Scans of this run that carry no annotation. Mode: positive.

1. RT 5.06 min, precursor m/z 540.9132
- 70-100%: 354.946; 379.033; 381.030
- 30-70%: 153.000; 352.946; 538.915; 540.912
- 10-30%: 121.030; 202.951; 210.067; 274.028; 355.948; 380.032; 382.031

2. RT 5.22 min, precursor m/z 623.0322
- 70-100%: 623.036
- 30-70%: 475.994; 540.003
- 10-30%: 125.098; 168.009; 229.138; 295.046; 330.999; 394.051; 457.980; 477.985; 521.992; 541.012; 558.018

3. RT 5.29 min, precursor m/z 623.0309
- 70-100%: 540.005; 623.030
- 30-70%: 329.955; 353.947; 477.992
- 10-30%: 207.988; 248.910; 274.932; 371.979; 393.968; 413.976; 435.980; 558.009; 615.853

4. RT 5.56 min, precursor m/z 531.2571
- 70-100%: 531.257
- 0-10%: 161.089; 199.143; 201.151; 221.166; 235.141; 257.115; 289.064; 308.883; 313.146; 391.278; 420.745; 457.719; 503.268

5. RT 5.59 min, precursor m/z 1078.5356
- 70-100%: 570.267
- 30-70%: 531.258
- 10-30%: 532.254; 548.284; 550.281; 571.266; 572.277
- 0-10%: 350.188; 510.271; 521.289; 549.296; 571.362; 832.601; 982.314

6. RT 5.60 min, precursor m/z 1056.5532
- 70-100%: 548.287
- 30-70%: 385.222; 520.289
- 10-30%: 159.090; 229.156; 362.206; 374.219; 379.029; 411.214; 449.210; 450.218; 509.272; 550.287; 570.268

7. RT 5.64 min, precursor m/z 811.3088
- 70-100%: 425.136
- 10-30%: 426.138; 427.134
- 0-10%: 145.076; 205.083; 232.909; 350.660; 391.400; 409.164; 410.163; 428.141; 429.147; 440.315; 667.085

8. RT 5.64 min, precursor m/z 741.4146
- 70-100%: 409.161
- 10-30%: 105.068; 123.116; 217.099; 355.245; 387.192; 410.163; 410.215; 411.161; 425.144; 483.128; 532.326; 570.285; 610.071

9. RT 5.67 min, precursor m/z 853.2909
- 70-100%: 409.162
- 10-30%: 410.164; 469.188; 808.000; 808.999
- 0-10%: 166.052; 229.036; 261.128; 409.227; 425.152; 467.123; 469.106; 494.131; 651.006

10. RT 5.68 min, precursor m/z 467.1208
- 70-100%: 409.161
- 30-70%: 410.161
- 10-30%: 81.028; 105.071; 106.074; 128.102; 190.959; 191.115; 195.046; 249.033; 266.237; 293.185; 336.114; 411.167

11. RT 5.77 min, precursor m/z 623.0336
- 70-100%: 540.010; 623.027
- 30-70%: 248.976; 252.267; 282.279
- 10-30%: 135.120; 186.963; 240.117; 264.269; 360.888; 409.148; 485.280; 511.766; 584.701

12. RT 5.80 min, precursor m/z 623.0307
- 70-100%: 282.280; 540.007; 623.030
- 30-70%: 331.952; 413.977; 415.970; 455.992; 477.986; 558.026
- 10-30%: 110.069; 202.936; 242.074; 330.016; 557.994

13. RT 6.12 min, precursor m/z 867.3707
- 70-100%: 453.167
- 30-70%: 454.172
- 10-30%: 437.189; 455.166
- 0-10%: 174.132; 354.422; 383.259; 438.196; 453.293; 454.263; 456.173; 551.127; 582.098; 727.010

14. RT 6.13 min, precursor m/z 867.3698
- 70-100%: 453.169
- 30-70%: 454.172
- 10-30%: 437.197
- 0-10%: 294.081; 432.260; 437.237; 438.202; 439.188; 443.947; 455.168; 456.166; 456.227; 555.133; 605.547

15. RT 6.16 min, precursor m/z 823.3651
- 70-100%: 437.192
- 10-30%: 135.092; 196.938; 291.207; 410.935; 438.192; 439.198; 473.070; 656.988; 714.346
- 0-10%: 297.115; 615.601; 725.028; 821.556

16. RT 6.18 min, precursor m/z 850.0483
- 70-100%: 437.196
- 30-70%: 438.193; 807.995
- 10-30%: 147.063; 374.761; 415.209; 440.206; 485.113; 521.066; 640.971; 711.592; 808.993; 810.011; 810.127

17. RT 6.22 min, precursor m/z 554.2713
- 70-100%: 554.273
- 10-30%: 526.285
- 0-10%: 121.060; 145.054; 194.153; 200.145; 213.053; 226.914; 286.134; 289.169; 341.137; 362.972; 438.209; 527.275

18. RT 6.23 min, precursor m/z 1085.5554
- 70-100%: 554.272
- 30-70%: 555.276
- 10-30%: 532.292
- 0-10%: 213.131; 334.164; 420.981; 453.128; 497.241; 504.280; 533.295; 534.336; 544.655; 554.401; 556.278

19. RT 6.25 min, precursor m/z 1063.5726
- 70-100%: 532.292
- 30-70%: 433.225
- 10-30%: 159.094; 334.156; 346.221; 385.231; 399.205; 434.224; 504.291; 505.296; 533.294; 534.293; 554.276; 555.281

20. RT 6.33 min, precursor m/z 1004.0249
- 70-100%: 515.262
- 30-70%: 493.283; 516.265
- 10-30%: 494.281; 943.988
- 0-10%: 104.106; 219.142; 247.142; 301.241; 316.146; 465.287; 517.273; 863.079; 944.993

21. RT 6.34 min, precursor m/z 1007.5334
- 70-100%: 515.262
- 30-70%: 516.266
- 10-30%: 517.271
- 0-10%: 95.008; 346.212; 395.204; 493.280; 493.393; 494.273; 512.229; 515.604; 518.272; 943.984; 944.999

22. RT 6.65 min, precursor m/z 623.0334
- 70-100%: 540.003; 623.035
- 30-70%: 125.989; 217.029; 283.024; 351.955; 415.966; 455.978; 477.984
- 10-30%: 95.084; 329.947; 352.270; 477.564; 621.303

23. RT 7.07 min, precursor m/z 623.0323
- 70-100%: 477.990; 540.009; 623.029
- 30-70%: 97.069; 97.083; 232.924; 265.006; 283.019; 338.934; 341.301; 379.133; 393.975; 413.988; 462.261

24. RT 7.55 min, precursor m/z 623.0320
- 70-100%: 623.034
- 30-70%: 115.090; 159.074; 287.946; 353.959; 369.301; 477.984; 540.004; 558.024; 619.464
- 10-30%: 182.965; 352.944; 476.162; 489.488

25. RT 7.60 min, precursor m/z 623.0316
- 70-100%: 540.001; 623.030
- 30-70%: 127.129; 165.154; 286.952; 321.245; 411.972; 415.966; 421.185; 475.992; 477.982; 558.019; 620.444; 621.420

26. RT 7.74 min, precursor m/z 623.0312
- 70-100%: 540.008
- 30-70%: 100.081; 116.069; 184.075; 196.863; 287.963; 312.018; 335.204; 455.994; 475.992; 477.995; 620.441; 623.031
- 10-30%: 237.273

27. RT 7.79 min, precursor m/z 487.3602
- 70-100%: 487.359
- 10-30%: 142.951; 155.081; 180.137; 195.135; 209.096; 238.122; 264.263; 311.204; 316.221; 429.281; 450.307
- 0-10%: 321.232; 447.283

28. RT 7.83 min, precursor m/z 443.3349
- 70-100%: 443.334
- 10-30%: 81.069; 84.081; 109.104; 202.108; 256.825; 283.263; 340.318; 383.197; 386.387; 399.238; 410.903; 441.375
- 0-10%: 159.120

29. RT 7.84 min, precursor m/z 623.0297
- 70-100%: 619.442
- 30-70%: 115.089; 351.301; 351.959; 540.016; 620.451; 623.029
- 10-30%: 140.070; 312.763; 369.309; 475.993; 542.024; 558.019; 621.423

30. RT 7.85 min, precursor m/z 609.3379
- 70-100%: 609.340
- 30-70%: 184.072
- 10-30%: 123.081; 156.988; 239.243; 289.115; 466.522
- 0-10%: 104.110; 166.093; 228.892; 320.990; 467.372; 484.239; 533.386

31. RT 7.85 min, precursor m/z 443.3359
- 70-100%: 443.336
- 30-70%: 340.323
- 10-30%: 102.094; 202.102; 208.818; 211.157; 283.264; 284.272; 297.119; 325.059; 381.161; 382.279; 399.243; 405.114

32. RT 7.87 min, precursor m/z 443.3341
- 70-100%: 443.334
- 10-30%: 71.928; 93.071; 95.086; 98.990; 115.041; 155.086; 207.954; 284.261; 334.993; 339.212; 364.299; 365.062; 424.402

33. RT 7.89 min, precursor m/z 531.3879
- 70-100%: 531.386
- 10-30%: 122.150; 242.281
- 0-10%: 97.061; 105.073; 120.964; 183.827; 211.027; 244.900; 278.022; 304.851; 348.022; 479.321; 491.241

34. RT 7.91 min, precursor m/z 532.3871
- 70-100%: 532.387
- 10-30%: 85.101; 91.051; 106.072; 177.056; 195.007; 195.132; 253.191; 277.144; 284.225; 350.184; 363.123; 413.268; 464.450

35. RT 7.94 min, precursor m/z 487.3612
- 70-100%: 487.364
- 10-30%: 160.074; 184.075
- 0-10%: 84.091; 187.075; 213.029; 242.284; 245.037; 285.170; 291.224; 305.151; 423.800; 437.192; 485.326

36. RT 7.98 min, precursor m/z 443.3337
- 70-100%: 443.332
- 10-30%: 286.145; 312.907
- 0-10%: 125.018; 242.043; 261.118; 311.260; 315.161; 331.115; 341.247; 341.328; 370.023; 380.927; 399.273

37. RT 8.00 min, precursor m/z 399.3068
- 70-100%: 399.303
- 10-30%: 114.062; 137.068; 164.937; 184.074; 199.022; 204.071; 215.027; 234.212; 241.135; 343.221; 379.300
- 0-10%: 157.092; 264.272

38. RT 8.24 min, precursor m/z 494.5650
- 70-100%: 494.566
- 30-70%: 251.049; 307.111
- 10-30%: 252.046; 363.172; 363.205; 420.239; 434.304; 441.210
- 0-10%: 179.082; 196.099; 213.009; 227.183; 238.073

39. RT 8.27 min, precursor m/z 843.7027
- 70-100%: 184.073
- 10-30%: 164.990; 169.003; 185.070; 192.004; 331.126; 400.239; 487.314; 518.945; 665.068; 676.022; 780.593; 781.566; 782.516

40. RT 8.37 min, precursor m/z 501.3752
- 70-100%: 501.373
- 10-30%: 125.002; 135.088; 136.048; 140.141; 213.070; 265.887; 369.374; 377.355; 498.282
- 0-10%: 130.064; 363.169; 426.128; 494.678

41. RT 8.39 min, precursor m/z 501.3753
- 70-100%: 501.375
- 10-30%: 107.966; 136.048; 220.144; 231.068; 257.144; 281.920; 335.226; 353.962; 358.261; 401.333; 427.183; 442.211; 457.417

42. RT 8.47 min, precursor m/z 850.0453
- 70-100%: 184.073; 808.003
- 10-30%: 117.088; 183.940; 187.083; 204.084; 341.305; 465.355; 500.269; 520.245; 661.607; 679.406; 775.090; 794.601

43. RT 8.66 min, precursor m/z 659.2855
- 70-100%: 659.286
- 10-30%: 583.257
- 0-10%: 136.060; 198.064; 204.085; 337.282; 383.130; 391.164; 409.184; 521.452; 551.325; 584.242; 639.304; 640.307

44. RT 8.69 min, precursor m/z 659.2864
- 70-100%: 659.285
- 10-30%: 204.088; 264.265; 301.143; 583.242; 583.281; 638.312
- 0-10%: 174.954; 232.078; 291.194; 313.667; 320.224; 336.184; 551.327

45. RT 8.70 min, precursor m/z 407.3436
- 70-100%: 407.345
- 10-30%: 98.986; 125.000; 150.026; 184.074; 264.270
- 0-10%: 142.006; 196.097; 202.103; 284.184; 301.138; 355.313; 372.102; 393.081

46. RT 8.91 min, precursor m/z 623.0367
- 70-100%: 352.297; 623.031
- 30-70%: 77.038; 115.084; 184.075; 264.270; 274.085; 351.297; 369.304; 371.324; 432.330; 439.414; 539.291; 620.523

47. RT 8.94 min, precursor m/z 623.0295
- 70-100%: 623.024
- 30-70%: 264.270; 393.968; 415.973; 540.007
- 10-30%: 115.086; 125.982; 184.105; 204.093; 237.099; 289.936; 351.302; 439.425; 558.031

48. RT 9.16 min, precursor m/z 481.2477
- 70-100%: 481.246
- 10-30%: 84.042; 115.035; 182.042; 226.249; 239.052; 251.047; 254.288; 269.259; 270.281; 275.083; 425.186; 436.481; 443.197

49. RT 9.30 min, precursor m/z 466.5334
- 70-100%: 466.534
- 0-10%: 83.086; 134.089; 155.140; 163.154; 184.070; 214.258; 240.271; 243.291; 297.259; 302.015; 323.140; 341.225; 464.205

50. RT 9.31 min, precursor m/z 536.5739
- 70-100%: 536.576
- 30-70%: 264.264; 282.277
- 10-30%: 175.012; 230.114; 263.123; 265.283; 282.314; 284.292; 284.335; 285.194; 286.299; 434.304; 533.100

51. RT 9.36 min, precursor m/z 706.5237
- 70-100%: 184.074
- 10-30%: 175.130; 185.078; 204.153; 233.174; 564.529
- 0-10%: 117.092; 137.108; 146.113; 159.100; 166.126; 186.083; 563.495; 706.525

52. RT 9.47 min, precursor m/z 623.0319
- 70-100%: 264.268; 540.012; 623.037
- 30-70%: 115.086; 123.080; 352.283; 353.954; 369.310; 393.956; 476.995; 558.017; 603.391
- 10-30%: 172.120; 242.129

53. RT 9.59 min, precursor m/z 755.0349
- 70-100%: 184.072
- 10-30%: 117.090; 175.131; 233.171; 244.165
- 0-10%: 115.077; 185.078; 186.121; 215.147; 313.198; 485.389; 693.436; 694.488; 753.509

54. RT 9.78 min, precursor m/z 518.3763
- 70-100%: 361.192
- 30-70%: 417.254
- 10-30%: 249.071; 270.320; 305.131; 362.197; 363.198; 418.261; 473.313; 474.318
- 0-10%: 250.078; 262.195; 306.132; 516.359

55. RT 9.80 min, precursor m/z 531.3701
- 70-100%: 361.192
- 30-70%: 417.254
- 10-30%: 305.130; 362.194; 418.259; 473.318
- 0-10%: 202.107; 221.192; 249.069; 285.204; 306.129; 417.315; 474.316; 495.298

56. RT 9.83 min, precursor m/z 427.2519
- 70-100%: 179.001
- 30-70%: 164.986; 180.980; 194.998; 196.971; 213.005; 214.011; 214.986; 229.000; 247.015
- 10-30%: 165.981; 197.011; 245.046; 247.062

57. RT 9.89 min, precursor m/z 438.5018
- 70-100%: 438.502
- 10-30%: 87.043; 126.085; 149.029; 163.015; 165.095; 176.068; 186.233; 193.967; 213.145; 242.284; 257.214; 260.097; 270.313

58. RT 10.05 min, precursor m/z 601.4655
- 70-100%: 601.463
- 10-30%: 95.086; 172.128; 195.096; 215.152; 239.154; 421.332; 475.481; 545.392; 599.632
- 0-10%: 111.115; 222.142; 308.286; 531.390

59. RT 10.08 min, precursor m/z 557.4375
- 70-100%: 557.440
- 10-30%: 87.061; 554.577
- 0-10%: 166.095; 200.857; 209.116; 227.123; 258.708; 264.277; 281.056; 424.930; 457.290; 513.347; 554.718

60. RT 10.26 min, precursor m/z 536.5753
- 70-100%: 536.576
- 30-70%: 282.279
- 10-30%: 283.278; 534.562
- 0-10%: 91.053; 121.106; 254.283; 268.301; 280.307; 281.296; 284.296; 299.301; 492.548; 534.600

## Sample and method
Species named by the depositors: Homo sapiens
Mass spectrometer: maXis
Preparation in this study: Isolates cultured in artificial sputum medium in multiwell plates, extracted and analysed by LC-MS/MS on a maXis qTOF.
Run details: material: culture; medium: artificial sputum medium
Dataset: CF Strains ASM Media
Repository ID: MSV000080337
